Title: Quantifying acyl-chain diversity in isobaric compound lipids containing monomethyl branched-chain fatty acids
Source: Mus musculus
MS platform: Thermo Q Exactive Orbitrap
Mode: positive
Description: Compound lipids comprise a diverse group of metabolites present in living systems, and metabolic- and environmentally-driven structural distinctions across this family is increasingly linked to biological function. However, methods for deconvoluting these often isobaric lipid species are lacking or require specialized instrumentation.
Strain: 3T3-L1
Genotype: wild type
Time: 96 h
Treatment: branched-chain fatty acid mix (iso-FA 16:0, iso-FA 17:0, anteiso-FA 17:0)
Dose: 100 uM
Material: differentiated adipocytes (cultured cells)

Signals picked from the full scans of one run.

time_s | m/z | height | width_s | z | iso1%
1069 | 824.768 | 3.5e5 | 1 | 1 | 50
1070 | 472.435 | 1.8e6 | 8 | 1 | 29
1070 | 449.360 | 1.1e6 | 7 | - | -
1070 | 859.605 | 4.6e5 | 40 | 1 | 57
1071 | 534.451 | 4.1e5 | 42 | 1 | 40
1071 | 469.328 | 1.7e6 | 39 | - | -
1073 | 448.350 | 1.3e6 | 43 | - | -
1073 | 547.472 | 4.8e5 | 7 | - | -
1074 | 493.407 | 1.2e6 | 190 | - | -
1074 | 520.435 | 4.1e5 | 45 | - | -
1074 | 758.472 | 9.5e5 | 7 | 1 | 52
1074 | 738.498 | 5.6e5 | 7 | 1 | 18
1074 | 780.454 | 5.1e5 | 8 | 1 | 49
1076 | 822.753 | 1.1e6 | 1 | 1 | 54
1076 | 850.784 | 9.3e5 | 1 | 1 | 57
1076 | 820.738 | 9.1e5 | 1 | 1 | 55
1076 | 848.769 | 8.5e5 | 1 | 1 | 67
1076 | 824.767 | 5.0e5 | 1 | 1 | 50
1076 | 876.800 | 4.4e5 | 1 | 1 | 60
1076 | 846.754 | 4.1e5 | 2 | 1 | 48
1076 | 836.768 | 3.9e5 | 1 | - | -
1076 | 834.754 | 3.9e5 | 2 | - | -
1076 | 818.723 | 3.7e5 | 2 | - | -
1078 | 383.330 | 9.1e5 | 8 | 1 | 30
1081 | 678.506 | 9.3e5 | 7 | 1 | 40
1081 | 512.503 | 2.3e6 | 8 | - | -
1082 | 697.525 | 1.3e6 | 8 | 1 | 45
1082 | 513.507 | 7.3e5 | 8 | - | -
1082 | 597.487 | 4.5e5 | 8 | 1 | 45
1084 | 826.535 | 8.6e5 | 8 | 1 | 48
1084 | 429.372 | 5.8e5 | 7 | 1 | 30
1084 | 776.519 | 3.2e5 | 16 | - | -
1085 | 788.519 | 4.8e5 | 7 | 1 | 54
1085 | 766.537 | 2.9e6 | 7 | 1 | 46
1085 | 642.629 | 8.1e5 | 8 | 1 | 45
1086 | 848.769 | 4.2e5 | 5 | 1 | 56
1087 | 339.289 | 5.5e5 | 19 | 1 | 22
1087 | 506.420 | 4.9e5 | 42 | 1 | 36
1087 | 311.257 | 4.8e5 | 10 | 1 | 24
1087 | 623.503 | 3.9e5 | 9 | 1 | 43
